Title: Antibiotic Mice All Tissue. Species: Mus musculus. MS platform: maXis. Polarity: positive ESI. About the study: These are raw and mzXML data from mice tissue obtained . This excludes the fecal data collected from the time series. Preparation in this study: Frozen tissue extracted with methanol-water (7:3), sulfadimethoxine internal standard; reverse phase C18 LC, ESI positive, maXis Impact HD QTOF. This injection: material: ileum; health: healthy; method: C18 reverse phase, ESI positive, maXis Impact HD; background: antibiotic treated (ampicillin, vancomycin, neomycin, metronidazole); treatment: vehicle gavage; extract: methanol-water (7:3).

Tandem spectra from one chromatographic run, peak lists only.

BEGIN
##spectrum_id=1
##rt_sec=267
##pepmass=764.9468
       m/z     Height
  462.2740        100
  463.2712         20
  464.2761         15
  480.2376         12
  480.2819         64
  481.2878         19
  482.2919         14
  498.2975         45
  499.2939         12
  516.3030         32
END

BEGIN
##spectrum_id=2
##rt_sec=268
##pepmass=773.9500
       m/z     Height
  337.2530         10
  462.2706        100
  463.2736         30
  464.2728         10
  480.2815         74
  481.2853         22
  498.2919         61
  499.2954         20
  516.3041         34
  517.3052          9
END

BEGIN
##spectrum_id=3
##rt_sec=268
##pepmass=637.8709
       m/z     Height
  199.1443         15
  199.1794         43
  200.1817          8
  227.1743        100
  228.1807          9
  281.2202          7
  326.2439         46
  425.3101         17
  426.3164          7
  462.2666         14
END

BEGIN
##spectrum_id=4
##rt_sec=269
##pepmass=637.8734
       m/z     Height
  159.0925         12
  199.1423         17
  199.1838         51
  227.1770        100
  228.1776         19
  326.2464         56
  337.2533         12
  362.2117         15
  425.3062         16
  462.2648         27
END

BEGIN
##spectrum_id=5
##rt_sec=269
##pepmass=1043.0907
       m/z     Height
  462.2668         30
  480.2822         61
  498.2914         90
  499.2968         30
  516.3036         61
  517.3125         29
  538.2856         28
 1031.5947        100
 1032.6017         75
 1033.5979         34
END

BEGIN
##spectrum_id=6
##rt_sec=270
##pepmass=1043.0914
       m/z     Height
  462.2716         36
  480.2804         50
  498.2952         68
  499.2906         17
  516.3043         59
  533.3356         15
  538.2911         37
 1031.6072        100
 1032.5858         35
 1033.6224         23
END

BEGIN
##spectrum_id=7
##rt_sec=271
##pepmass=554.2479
       m/z     Height
  120.0807          9
  159.0886         10
  183.1389          5
  196.1298          5
  197.1305          5
  201.1302          8
  215.1456          6
  462.2568          7
  536.2465         12
  554.2486        100
END

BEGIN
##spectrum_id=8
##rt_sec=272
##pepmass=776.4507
       m/z     Height
  337.2515         10
  462.2660        100
  463.2706         32
  464.2672         11
  480.2783         71
  481.2801         20
  498.2885         65
  499.2919         19
  516.2974         33
  517.3005         10
END

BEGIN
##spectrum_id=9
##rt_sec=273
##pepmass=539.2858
       m/z     Height
   86.1011         12
  148.0050        100
  377.2527         12
  395.2581         16
  413.2672         33
  484.2433         55
  485.2646         19
  502.2600         28
  520.2610         17
  539.2800         14
END

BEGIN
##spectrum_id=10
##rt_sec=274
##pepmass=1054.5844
       m/z     Height
  462.2699         99
  463.2751         37
  480.2809         44
  481.2852         30
  498.2940         66
  500.2996         20
  516.3016         30
  538.2850        100
  539.2954         27
 1031.6019         19
END

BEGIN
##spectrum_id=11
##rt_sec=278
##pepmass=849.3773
       m/z     Height
  147.0455         25
  177.0568        100
  323.0923         44
  411.1878         30
  439.1889         98
  440.1897         46
  462.2681         27
  480.2818         21
  585.2250         48
  615.2325         45
END

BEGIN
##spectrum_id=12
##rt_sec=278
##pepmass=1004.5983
       m/z     Height
  229.1604         50
  374.2458         47
  375.2607         28
  462.2798         39
  480.2851         30
  489.3157        100
  490.3189         31
  498.3007         27
  516.3079         25
  538.2922         34
END

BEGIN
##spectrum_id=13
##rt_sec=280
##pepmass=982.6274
       m/z     Height
  207.0691          9
  337.2544         11
  462.2660        100
  463.2755         22
  480.2794         90
  481.2891         25
  482.2822         13
  498.2896         44
  499.2989         11
  516.3021         20
END

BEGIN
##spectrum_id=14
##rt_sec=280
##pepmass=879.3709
       m/z     Height
  177.0524        100
  178.0561         14
  207.0679         10
  323.0650         11
  439.1938         38
  440.2012         12
  463.2805         10
  615.2527         63
  616.2074         14
  616.2621         13
END

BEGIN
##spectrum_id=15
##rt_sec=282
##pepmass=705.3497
       m/z     Height
  126.0229         22
  161.1377          6
  162.0591         39
  190.0547         47
  191.0564          7
  208.0639        100
  209.0690         14
  337.2593          8
  462.2803          9
  480.2892         14
END

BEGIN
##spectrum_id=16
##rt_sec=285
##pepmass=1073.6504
       m/z     Height
  462.2604         28
  480.2748         17
  498.2838         23
  502.2924         24
  516.2895         15
  520.3041        100
  521.3072         28
  522.3193         78
  523.3261         18
  556.3234         37
END

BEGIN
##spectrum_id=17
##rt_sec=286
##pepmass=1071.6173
       m/z     Height
  462.2628         11
  480.2742          9
  498.2858         11
  502.2946         19
  520.3081        100
  521.3114         30
  522.3212         29
  538.3208         11
  556.3331         33
  557.3260         10
END

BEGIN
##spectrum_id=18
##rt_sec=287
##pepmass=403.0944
       m/z     Height
  110.0685          4
  120.0810          5
  122.0279          4
  173.1263          5
  182.0591          5
  191.0835         15
  228.0043          5
  228.0452        100
  229.0494         17
  230.0391          9
END

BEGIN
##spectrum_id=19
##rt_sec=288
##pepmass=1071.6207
       m/z     Height
  462.2539         18
  480.2877         24
  498.2895         18
  502.3107         23
  520.3208        100
  521.3210         37
  522.2864         31
  522.3265         88
  523.3383         15
  556.3405         28
END

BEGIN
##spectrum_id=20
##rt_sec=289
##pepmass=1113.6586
       m/z     Height
  502.2981         15
  504.3254         15
  520.3109        100
  521.3171         28
  522.3276         90
  523.3271         22
  540.3463          9
  556.3314         27
  557.3434          9
  558.3517         13
END

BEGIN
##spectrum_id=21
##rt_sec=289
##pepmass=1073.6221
       m/z     Height
  462.2629         29
  480.2730         29
  498.2786         22
  504.3146         23
  514.2833         15
  520.3063         67
  521.3046         15
  522.3182        100
  523.3203         25
  556.3274         16
END

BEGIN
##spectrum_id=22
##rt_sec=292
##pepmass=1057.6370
       m/z     Height
  464.2783         85
  482.2921         46
  504.3085         25
  520.3126         72
  521.3271         27
  522.3234        100
  523.3308         39
  540.3400         31
  554.3250         34
  556.3416         25
END

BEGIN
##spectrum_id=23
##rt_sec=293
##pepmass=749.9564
       m/z     Height
  462.2640          4
  464.2811        100
  465.2108          2
  465.2832         27
  466.2837          9
  480.2798          3
  482.2913         35
  483.2954         11
  484.2977          3
  500.3028          7
END

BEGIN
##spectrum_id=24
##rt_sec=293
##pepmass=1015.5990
       m/z     Height
  462.2658         38
  463.2698         14
  464.2805        100
  465.2824         31
  480.2782         25
  481.2827         12
  482.2935         33
  498.2880         24
  500.3031         14
  516.2999         21
END

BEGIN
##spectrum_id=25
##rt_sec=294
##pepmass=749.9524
       m/z     Height
  462.2667          3
  464.2806        100
  465.2828         32
  466.2849          9
  482.2897         27
  483.2951          8
  484.2910          3
  500.3007          5
END

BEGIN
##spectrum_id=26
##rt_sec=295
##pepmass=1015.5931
       m/z     Height
  464.2820         94
  465.2839         30
  480.2757         38
  482.2921        100
  498.2863         36
  500.3018         44
  516.3009         42
  517.3062         30
  522.2827         21
 1015.5920         28
END

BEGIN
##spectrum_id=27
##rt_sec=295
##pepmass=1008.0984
       m/z     Height
  464.2747         78
  465.2764         33
  482.2881        100
  483.2985         29
  500.2971         58
  501.3111         19
  517.3037         19
  522.2795         34
  999.5967         42
 1000.5988         24
END

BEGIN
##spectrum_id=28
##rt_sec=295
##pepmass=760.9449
       m/z     Height
  464.2751        100
  465.2873         33
  466.2723         14
  482.2883         40
  483.2862         12
  498.2793         13
  500.3030         15
  504.2783          8
  522.2766         54
  523.2796         14
END

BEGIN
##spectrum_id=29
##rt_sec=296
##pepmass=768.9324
       m/z     Height
  208.0655          8
  462.2740          8
  464.2752        100
  465.2794         35
  466.2776         15
  482.2794         19
  482.3162         14
  483.2868          9
  522.2792         29
  530.7935          7
END

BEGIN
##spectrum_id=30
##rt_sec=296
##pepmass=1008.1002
       m/z     Height
  464.2827        100
  465.2916         26
  466.2762         20
  482.2883         86
  483.3027         21
  498.2874         31
  500.3098         59
  516.2977         22
  522.2878         40
  999.6071         31
END

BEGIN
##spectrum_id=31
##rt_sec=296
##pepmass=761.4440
       m/z     Height
  462.2685         13
  464.2831        100
  465.2875         38
  466.2833         14
  480.2783         15
  482.2887         33
  483.2938         14
  501.3065          9
  522.2862         35
  523.2870         12
END

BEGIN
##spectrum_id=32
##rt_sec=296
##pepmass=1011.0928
       m/z     Height
  464.2827        100
  465.2855         27
  482.2936         87
  483.3010         32
  498.2988         38
  500.3016         69
  516.3006         26
  522.2872         41
  999.6084         30
 1001.6188         26
END

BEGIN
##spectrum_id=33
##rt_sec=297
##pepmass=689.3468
       m/z     Height
  126.0231         28
  146.0611         51
  174.0567         24
  177.0567         39
  192.0647        100
  193.0728         16
  291.1350         18
  337.2572         20
  462.2654         26
  464.2876         33
END

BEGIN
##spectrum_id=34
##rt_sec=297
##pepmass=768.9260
       m/z     Height
  462.2692          8
  464.2800        100
  465.2810         43
  466.2816         20
  480.2755         14
  482.3025         19
  483.2842         17
  500.2994         14
  522.2835         12
  523.2894         10
END

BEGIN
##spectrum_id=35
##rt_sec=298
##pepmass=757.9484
       m/z     Height
  462.2717         15
  464.2350         10
  464.2829        100
  465.2842         21
  466.2825          9
  480.2744         11
  482.2877         28
  483.3012          8
  498.2866         10
  522.2844         18
END

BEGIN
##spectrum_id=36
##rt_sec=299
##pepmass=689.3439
       m/z     Height
  126.0229         19
  145.0259         14
  146.0589         58
  174.0508         49
  177.0533         66
  192.0624        100
  208.0605         27
  439.1854         15
  462.2607         16
  464.2824         27
END

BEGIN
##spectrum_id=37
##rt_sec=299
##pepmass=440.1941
       m/z     Height
  117.0329          4
  145.0272         21
  146.0348          5
  175.1199          4
  177.0529        100
  178.0582         10
  179.0585          5
  308.0708          8
  325.0948          4
  351.1032          4
END

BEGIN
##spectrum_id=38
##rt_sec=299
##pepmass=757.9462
       m/z     Height
  462.2724         11
  464.2815        100
  465.2909         23
  480.2755         18
  481.2806         10
  482.2924         37
  483.2988         11
  498.2880         16
  500.3047         10
  522.2862         14
END

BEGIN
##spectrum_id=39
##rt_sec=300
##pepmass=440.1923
       m/z     Height
  116.0651          5
  145.0283         26
  149.0576          6
  177.0513        100
  178.0530         17
  213.1126          6
  265.1521         12
  308.0647          8
  352.0804          7
  422.1528          7
END

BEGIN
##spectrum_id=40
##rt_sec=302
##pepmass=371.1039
       m/z     Height
   93.9703          7
  104.1085          7
  133.1046          9
  159.1181          9
  182.0549         16
  184.0870          8
  210.1422          9
  226.1158          6
  228.0449        100
  229.0473         10
END

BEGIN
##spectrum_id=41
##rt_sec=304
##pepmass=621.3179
       m/z     Height
  124.0386         18
  351.9568         13
  393.9707         17
  413.9730         16
  415.9626         14
  455.9874         24
  475.9899         28
  477.9850         41
  540.0011        100
  558.0129         45
END

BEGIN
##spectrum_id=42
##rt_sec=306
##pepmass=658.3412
       m/z     Height
  120.0776         26
  157.1300         24
  165.0875         23
  177.0511        100
  178.0590         21
  229.1481         17
  265.1503         28
  291.1306         13
  337.2528         14
  481.2751         15
END

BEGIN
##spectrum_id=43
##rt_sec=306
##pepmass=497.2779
       m/z     Height
  126.0223         16
  201.1620         21
  208.0595         18
  213.1581         20
  337.2459         43
  339.2628         22
  399.3164         14
  462.2597         44
  464.2774        100
  480.2610         15
END

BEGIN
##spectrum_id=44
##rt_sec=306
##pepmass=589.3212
       m/z     Height
  116.0686         10
  159.0898          5
  174.0886          6
  176.1033          9
  220.0929        100
  221.0984         14
  229.1520          9
  333.1733          8
  361.1686          6
  416.3323          5
END

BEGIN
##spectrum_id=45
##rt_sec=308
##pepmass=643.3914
       m/z     Height
  120.0753          9
  177.0420          9
  199.1743         33
  227.1705        100
  228.1722         13
  326.2341         24
  462.2655          8
  481.2799         13
  587.3504         11
  588.3422          9
END

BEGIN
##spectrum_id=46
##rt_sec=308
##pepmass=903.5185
       m/z     Height
  219.1048         11
  263.1485         11
  316.1621        100
  317.1724         18
  326.2371         23
  425.3118         17
  426.2995         11
  479.2207         25
  480.2490         13
  588.3680         24
END

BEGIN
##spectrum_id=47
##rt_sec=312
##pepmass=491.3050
       m/z     Height
   84.0828         52
  128.0700         41
  128.1093         46
  130.0850         56
  183.1837         50
  192.1355         43
  255.1671        100
  259.1299         37
  404.2258         40
  473.2994         46
END

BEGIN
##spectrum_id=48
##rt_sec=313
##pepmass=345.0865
       m/z     Height
  109.0922          4
  154.0652          5
  182.0577         12
  183.0698          7
  184.0659          4
  194.0593         12
  228.0032          6
  228.0463        100
  229.0512         18
  230.0398          4
END

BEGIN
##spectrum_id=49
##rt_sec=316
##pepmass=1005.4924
       m/z     Height
  379.2962        100
  380.2972         41
  383.3262          8
  480.2804         10
  516.3020          8
  520.3269         11
  629.2118          8
  676.3652         13
  923.8197          8
 1002.4527          9
END

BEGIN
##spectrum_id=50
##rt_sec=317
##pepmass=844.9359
       m/z     Height
   86.0971          7
  219.1341         19
  329.1818          5
  347.1900          9
  379.2933        100
  380.2990         27
  383.3181          7
  442.2602          6
  480.2545          5
  688.3608          7
END

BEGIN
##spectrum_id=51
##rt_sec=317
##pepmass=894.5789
       m/z     Height
  120.0781          6
  169.1327          5
  277.1410          5
  279.2265          8
  361.2809         23
  362.2843         11
  365.3133          9
  379.2895        100
  380.2901         24
  383.3266          5
END

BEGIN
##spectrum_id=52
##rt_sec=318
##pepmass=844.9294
       m/z     Height
  219.1293          8
  229.1491          4
  347.1888          8
  361.2806         10
  379.2870        100
  380.2935         27
  381.2999          4
  383.3229          8
  688.3617          9
  689.3764          4
END

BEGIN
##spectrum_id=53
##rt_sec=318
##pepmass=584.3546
       m/z     Height
   95.0855         11
  105.0656         12
  130.0478        100
  138.0179          8
  162.0130          8
  180.0303         12
  213.1622          9
  351.2910         11
  401.2728          9
  566.3378         12
END

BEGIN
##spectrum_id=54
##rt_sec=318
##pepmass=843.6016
       m/z     Height
  185.1637          5
  219.1302         20
  242.1423          8
  329.1785          7
  347.1851          8
  361.2752         45
  362.2810         13
  379.2878        100
  380.2884         28
  381.3031          5
END

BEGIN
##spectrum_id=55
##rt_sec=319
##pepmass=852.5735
       m/z     Height
  229.1535          6
  244.0972          6
  258.1418          5
  361.2825         47
  362.2836          9
  365.3069          8
  379.2520         24
  379.2931        100
  380.2980         29
  496.2887          6
END

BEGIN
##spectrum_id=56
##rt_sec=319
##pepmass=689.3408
       m/z     Height
  126.0220         13
  146.0591         13
  174.0518         10
  192.0633         28
  227.1413         14
  319.2388         18
  337.2478         54
  338.2505         18
  462.2600        100
  463.2682         28
END

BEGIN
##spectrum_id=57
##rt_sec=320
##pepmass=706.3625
       m/z     Height
  120.0791          8
  126.0240          8
  146.0635         14
  159.1140          9
  192.0659         15
  208.0654         10
  319.2349         12
  337.2552         17
  462.2646        100
  463.2652         25
END

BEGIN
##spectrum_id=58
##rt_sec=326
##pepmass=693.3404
       m/z     Height
  120.0803          9
  126.0213         33
  136.0783         10
  177.0532        100
  178.0561         11
  319.2380          9
  337.2513         26
  462.2689         28
  463.2697          8
  480.2794         13
END

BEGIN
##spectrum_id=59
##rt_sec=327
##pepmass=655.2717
       m/z     Height
  129.0979          4
  159.0947          6
  165.0838          4
  173.0889          4
  177.0558          4
  221.1306          5
  237.1233          4
  263.1393         17
  461.2731          4
  655.2791        100
END

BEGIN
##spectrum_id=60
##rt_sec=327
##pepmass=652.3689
       m/z     Height
  136.0762          6
  147.1001          7
  191.0998          9
  201.1191          6
  229.1488          7
  233.1544         10
  263.1355        100
  264.1279         14
  376.2232          8
  439.2857         10
END

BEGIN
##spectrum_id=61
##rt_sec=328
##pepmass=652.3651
       m/z     Height
  120.0718          9
  130.0647          7
  167.0808          7
  187.1437          9
  263.0646         18
  263.1405        100
  264.1344         26
  374.2671          9
  383.2963          7
  439.3420          9
END

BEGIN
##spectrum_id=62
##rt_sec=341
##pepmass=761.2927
       m/z     Height
  299.1323        100
  300.1340         14
  301.1382          3
  475.1594         37
  476.1645         11
END

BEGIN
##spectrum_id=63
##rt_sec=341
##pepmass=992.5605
       m/z     Height
  116.0684         42
  187.1070          7
  263.1285          7
  373.2082         36
  411.2874          9
  483.3366         12
  488.2187          9
  488.2626         38
  489.2889          8
  510.2609        100
END

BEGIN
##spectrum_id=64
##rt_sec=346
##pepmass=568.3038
       m/z     Height
  151.0750         64
  152.0779         17
  175.0749         10
  177.0870         13
  191.1094         33
  198.0915         46
  205.1186         15
  226.0847        100
  227.0865         16
  327.0996         10
END

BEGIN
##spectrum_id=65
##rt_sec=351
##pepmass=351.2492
       m/z     Height
   81.0459          7
  106.0777          5
  110.0748         12
  119.0489          6
  123.0437        100
  124.0483         11
  137.0603         18
  164.0742          5
  188.0083          7
  189.0455          5
END

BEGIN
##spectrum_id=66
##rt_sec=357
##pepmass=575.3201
       m/z     Height
  158.0932         20
  159.1121          8
  172.1135         10
  229.1510         10
  271.1767        100
  272.1752         12
  299.1685         40
  300.1774          9
  319.1788         13
  399.2469         13
END

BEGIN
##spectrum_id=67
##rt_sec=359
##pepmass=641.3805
       m/z     Height
  129.0989          9
  151.0739        100
  152.0766         14
  175.0716         18
  191.1030         12
  205.1200          9
  229.1522          7
  389.3090          7
  467.3039         25
  468.3133          7
END

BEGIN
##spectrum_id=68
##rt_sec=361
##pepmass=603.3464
       m/z     Height
  151.0742        100
  165.0900          9
  175.0715         26
  177.0880         10
  191.1032         42
  205.1180         33
  217.1186          8
  219.1348         10
  327.1031         17
  427.3206          8
END

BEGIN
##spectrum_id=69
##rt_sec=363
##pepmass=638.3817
       m/z     Height
  151.0739         25
  159.0814          9
  165.0899        100
  166.0926          9
  187.1427         10
  191.1029         23
  205.1207         10
  238.0825         10
  327.1076          9
  423.3230          9
END

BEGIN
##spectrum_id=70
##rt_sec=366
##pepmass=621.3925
       m/z     Height
  331.9456         16
  351.9567         13
  393.9642         23
  445.3623         13
  455.9821         26
  475.9875         22
  477.9927         46
  539.9996        100
  541.0096         17
  558.0070         24
END

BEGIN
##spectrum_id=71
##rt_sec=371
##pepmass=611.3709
       m/z     Height
  203.1765          9
  215.1702         14
  223.1673          7
  237.1785          7
  243.2109          9
  249.1772          8
  257.2169         10
  399.3177        100
  399.3793         11
  400.3134         20
END

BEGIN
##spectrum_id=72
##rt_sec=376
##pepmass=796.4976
       m/z     Height
   86.0924         11
  104.1076         42
  209.0897          7
  413.1933          8
  457.2356         46
  458.2273         13
  484.3112          6
  516.3064        100
  517.3174         22
  518.3231          6
END

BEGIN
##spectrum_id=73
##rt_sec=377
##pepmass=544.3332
       m/z     Height
  120.0787          5
  125.0003         13
  147.0455          5
  147.1145          5
  183.9715          5
  184.0069          6
  184.0360         18
  184.0714        100
  185.0716          8
  197.0989          5
END

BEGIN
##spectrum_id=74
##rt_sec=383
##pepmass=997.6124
       m/z     Height
  184.0710        100
  185.0774          9
  478.2819         10
  482.3148         27
  502.2973          9
  504.3051          9
  520.3348         75
  521.3390         24
  524.2687         13
  544.3276          9
END

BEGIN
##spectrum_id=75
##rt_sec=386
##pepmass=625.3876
       m/z     Height
  141.0151          5
  151.0740         12
  191.1022          6
  331.9431          5
  413.3319         11
  414.3271          5
  477.9872          7
  539.9868         13
  622.0143        100
  623.0205         40
END

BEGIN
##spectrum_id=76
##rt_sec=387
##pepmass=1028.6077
       m/z     Height
  104.1079         11
  184.0409          7
  184.0686         15
  508.3405          5
  520.3116         79
  520.3457        100
  521.3581         26
  522.3561          6
  542.3075          4
  542.3430          6
END

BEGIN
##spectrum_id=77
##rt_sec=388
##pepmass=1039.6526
       m/z     Height
  104.1063          6
  184.0707          7
  502.3203          3
  520.3314        100
  521.3344         28
  522.3386          5
  623.4285          3
 1039.6533         16
END

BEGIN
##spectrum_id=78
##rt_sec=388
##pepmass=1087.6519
       m/z     Height
  104.1102         29
  184.0726         14
  520.3259        100
  521.3281         23
  542.3034         16
  544.3283         39
  566.3140         13
  568.3262         74
  569.3266         21
 1087.6447         37
END

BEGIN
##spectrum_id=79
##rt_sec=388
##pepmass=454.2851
       m/z     Height
   95.0465          7
  109.1067          8
  129.1060         10
  228.9659         10
  257.2530         21
  258.2409          8
  275.2528         10
  282.2784         21
  313.2701        100
  314.2711         18
END

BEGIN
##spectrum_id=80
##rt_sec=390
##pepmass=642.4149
       m/z     Height
  141.0128          4
  151.0731        100
  152.0736          5
  165.0924          4
  175.0717         23
  217.0801          9
  291.0783         11
  293.2818          4
  413.3445          4
  431.3557          7
END

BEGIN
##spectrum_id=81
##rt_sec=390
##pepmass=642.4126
       m/z     Height
   86.0969          6
  151.0765        100
  152.0758         11
  165.0897         10
  175.0739         11
  217.0791          7
  247.0938         11
  291.0855          8
  431.3509          7
  496.3667          7
END

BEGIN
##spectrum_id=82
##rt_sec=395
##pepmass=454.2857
       m/z     Height
   98.9836          3
  109.1020          3
  155.0095          4
  173.0202          3
  239.2331          7
  282.2749         24
  283.2795          4
  313.2678        100
  314.2711         20
  315.2713          5
END

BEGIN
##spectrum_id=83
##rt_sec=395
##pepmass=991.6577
       m/z     Height
  184.0701         97
  185.0728          6
  454.2843          2
  478.3190          5
  496.3319        100
  497.2715          2
  497.3347         25
  498.3360          3
  518.3110          5
  991.6567         14
END

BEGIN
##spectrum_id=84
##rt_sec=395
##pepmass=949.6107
       m/z     Height
  184.0699        100
  185.0744          7
  313.2661          2
  496.3319         87
  497.3354         23
  498.3405          5
END

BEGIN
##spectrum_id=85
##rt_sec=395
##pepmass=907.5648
       m/z     Height
  184.0657         16
  313.2702         40
  314.2720          8
  393.2393         11
  436.2732         34
  454.2832        100
  455.2831         23
  456.2882         13
  496.3226         12
  592.3320          7
END

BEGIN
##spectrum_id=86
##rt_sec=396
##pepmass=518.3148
       m/z     Height
   86.0951          4
  104.1064         20
  125.0019          5
  126.0195          3
  146.9792         16
  184.0705        100
  313.2711         16
  314.2760          5
  459.2425          6
  502.3286          3
END

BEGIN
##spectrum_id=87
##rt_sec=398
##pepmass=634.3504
       m/z     Height
  141.0163         16
  151.0726        100
  152.0769         12
  165.0891         10
  175.0760         20
  191.1025         30
  205.1178         12
  217.0844         20
  235.1739         12
  291.0847         11
END

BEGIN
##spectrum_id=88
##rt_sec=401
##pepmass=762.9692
       m/z     Height
  104.1064        100
  184.0696         14
  459.2404          7
  460.2463          4
  496.3265          7
  518.3139         58
  519.2422          4
  519.3198          7
  658.2771          3
  762.9702          3
END

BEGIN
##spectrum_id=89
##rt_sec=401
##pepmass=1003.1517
       m/z     Height
  104.1063         12
  496.2283          4
  496.3303        100
  497.3317         25
  498.3142          5
  518.3114         42
  519.3149         23
  991.6445         51
  992.6545         19
  993.6658          5
END

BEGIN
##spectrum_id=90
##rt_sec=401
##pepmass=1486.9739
       m/z     Height
  496.3269         25
  497.3335          7
  497.3809          3
  546.3548          2
  991.4503          3
  991.6614        100
  992.6632         58
  993.6730         21
  994.6863          6
 1486.9933         31
END

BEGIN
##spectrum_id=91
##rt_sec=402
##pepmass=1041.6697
       m/z     Height
  104.1070         18
  184.0712         13
  478.3250          6
  496.3306        100
  497.3359         28
  498.3379          5
  518.3156          9
  546.3466         84
  547.3446         30
 1041.6772         27
END

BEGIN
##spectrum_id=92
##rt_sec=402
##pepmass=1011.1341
       m/z     Height
  104.1033          9
  120.0776          4
  431.3058          5
  496.3252        100
  497.3379         28
  498.3319          6
  518.3085         97
  519.3227         12
  534.3328          4
 1007.6734          5
END

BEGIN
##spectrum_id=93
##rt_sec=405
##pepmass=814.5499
       m/z     Height
  104.1051         24
  184.0727          8
  459.2450         34
  460.2440          8
  518.3149        100
  519.3181         27
  520.3113          4
END

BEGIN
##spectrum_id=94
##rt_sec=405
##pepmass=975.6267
       m/z     Height
  104.1049         13
  184.0704         11
  478.3329          6
  488.2474         13
  496.2106          6
  496.3347        100
  497.3358         31
  498.3326          6
  559.2852          7
  801.3954          8
END

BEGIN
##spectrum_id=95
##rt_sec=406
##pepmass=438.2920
       m/z     Height
   98.9838          6
  155.0093          6
  266.2819        100
  267.2845         22
  284.2928         16
  285.2836          2
  438.2892          5
END

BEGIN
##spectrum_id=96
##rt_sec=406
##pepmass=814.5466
       m/z     Height
  104.1063         23
  105.1103          3
  184.0735         17
  395.2527          3
  459.2456         42
  460.2468          6
  496.3394          5
  518.3168        100
  519.3209         24
  520.3121          6
END

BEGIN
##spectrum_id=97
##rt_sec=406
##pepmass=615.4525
       m/z     Height
  130.1062          5
  146.9797          6
  177.1229          5
  301.2104         21
  302.2122          8
  317.2032          5
  318.2958         13
  319.2192        100
  320.2229         21
  439.3067          5
END

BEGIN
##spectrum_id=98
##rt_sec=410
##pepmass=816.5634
       m/z     Height
   86.0974          3
  104.1070         30
  105.1110          3
  184.0692          2
  485.2581         36
  486.2654         13
  487.2643          2
  544.3310        100
  545.3338         25
  546.3361          7
END

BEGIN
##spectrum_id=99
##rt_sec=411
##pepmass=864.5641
       m/z     Height
  104.1071         41
  105.1093          3
  184.0713          3
  485.2556         38
  486.2596         12
  544.1672          3
  544.2463          4
  544.3308        100
  545.3326         32
  546.3334          8
END

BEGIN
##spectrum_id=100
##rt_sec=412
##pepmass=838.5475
       m/z     Height
  104.1068         31
  184.0735          4
  485.2589         36
  486.2651          6
  522.3481          4
  523.3452          3
  538.2756          3
  544.3320        100
  545.3356         14
  546.3249          3
END

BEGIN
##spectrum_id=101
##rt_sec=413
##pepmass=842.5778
       m/z     Height
  104.1072         35
  105.1107          4
  485.2585         30
  486.2619          6
  487.2568          3
  544.2729          8
  544.3328        100
  545.3369         27
  546.3567          2
  547.3424          2
END

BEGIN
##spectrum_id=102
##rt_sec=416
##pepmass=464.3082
       m/z     Height
   95.0826         14
  107.0832         13
  112.9993         21
  155.0103         17
  184.0737         10
  292.2969        100
  293.2975         38
  310.3023         24
  311.2944          9
  464.3113          8
END

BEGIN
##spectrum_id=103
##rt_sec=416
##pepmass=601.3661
       m/z     Height
  141.0121          9
  165.0887        100
  166.0938         27
  191.1788          9
  199.0178          7
  205.1134         11
  217.1878          8
  273.2551          8
  341.1197         17
  425.3426         18
END

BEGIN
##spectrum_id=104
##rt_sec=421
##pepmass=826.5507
       m/z     Height
   86.0799          7
  104.1059         51
  473.2027         13
  473.2585         64
  474.2404          8
  530.3611         16
  531.3492         13
  532.3375        100
  533.3484         19
  534.3319          7
END

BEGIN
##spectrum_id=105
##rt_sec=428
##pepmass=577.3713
       m/z     Height
  137.0611        100
  138.0632         21
  161.0580         52
  177.0897         58
  184.0750         15
  191.1046         32
  203.0695         20
  233.0822         19
  277.0688         21
  466.3434         19
END

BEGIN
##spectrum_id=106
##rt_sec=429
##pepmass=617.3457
       m/z     Height
  141.0193         10
  159.0235          8
  181.0123         12
  199.0183         28
  319.2220         12
  441.2897         28
  441.3293        100
  442.2378          8
  442.3298         33
  443.3356         18
END

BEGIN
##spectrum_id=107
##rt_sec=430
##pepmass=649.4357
       m/z     Height
   99.0820         45
  102.0475         45
  119.0678         42
  242.0630         46
  278.2141         43
  319.2132         57
  335.2254        100
  336.2202         55
  337.2323         56
  541.2092         48
END

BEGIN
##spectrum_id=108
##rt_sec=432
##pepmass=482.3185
       m/z     Height
   95.0857          4
   98.9859          7
  109.1011          3
  155.0081          6
  285.2736          2
  310.3055         26
  311.3090          7
  341.3000        100
  342.3027         24
  343.3076          3
END

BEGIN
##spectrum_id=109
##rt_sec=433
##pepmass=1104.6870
       m/z     Height
  341.3004         13
  342.3054          3
  421.2752          3
  464.3111         15
  465.3189          3
  482.3222        100
  483.3255         21
  484.3285          3
END

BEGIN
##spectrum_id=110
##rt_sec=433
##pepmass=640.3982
       m/z     Height
  141.0156          9
  151.0742        100
  152.0752         13
  175.0712         19
  177.0867         14
  191.1032         76
  205.1239         10
  247.0934          8
  291.0841         17
  429.3345         31
END

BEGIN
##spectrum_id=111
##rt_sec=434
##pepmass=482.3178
       m/z     Height
   95.0851          5
   98.9832          5
  109.1003          5
  155.0072          4
  173.0177          2
  267.2580          3
  310.3038         29
  311.3127          4
  341.2946        100
  342.2979         20
END

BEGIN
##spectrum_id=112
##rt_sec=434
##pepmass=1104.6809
       m/z     Height
  341.2986         15
  342.3035          7
  421.2726          6
  447.3506          3
  464.3060         13
  482.3181        100
  483.3221         25
  484.3220         10
  524.3662          5
  536.3589          3
END

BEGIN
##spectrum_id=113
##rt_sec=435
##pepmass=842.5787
       m/z     Height
  146.9799          9
  184.0739          3
  341.3004          2
  487.2740         38
  488.2767         10
  546.3459        100
  547.3511         27
  548.3513          6
END

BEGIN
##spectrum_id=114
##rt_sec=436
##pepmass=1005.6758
       m/z     Height
  184.0720        100
  506.2987          6
  522.3452          5
  524.3625         87
  525.3700         29
  526.3011          6
  526.3380          7
  546.3528         16
  547.2909          6
  547.3567          6
END

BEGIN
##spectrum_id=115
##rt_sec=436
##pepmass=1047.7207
       m/z     Height
  184.0717        100
  185.0746          5
  186.0724          4
  487.2751          4
  524.2919          5
  524.3633         73
  525.3710         32
  526.3651          4
  546.3483         11
 1047.7355         21
END

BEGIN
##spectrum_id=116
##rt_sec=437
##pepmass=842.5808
       m/z     Height
  146.9825          9
  184.0672          6
  341.2978          6
  487.0997          3
  487.2762         55
  488.2794         11
  546.2590          3
  546.3487        100
  547.3539         35
  548.3594          8
END

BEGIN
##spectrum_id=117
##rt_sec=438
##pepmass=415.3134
       m/z     Height
   81.0689         11
   93.0688         12
   95.0876         12
  110.0728          9
  123.0833         18
  136.0757         15
  151.0753        100
  152.0802         21
  177.0920         16
  191.1029         33
END

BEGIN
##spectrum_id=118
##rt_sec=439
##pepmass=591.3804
       m/z     Height
  141.0197          4
  151.0737        100
  152.0762          9
  175.0733         26
  177.0887          5
  191.1021         26
  205.1176         12
  217.0858         14
  291.0828          5
  480.3546          6
END
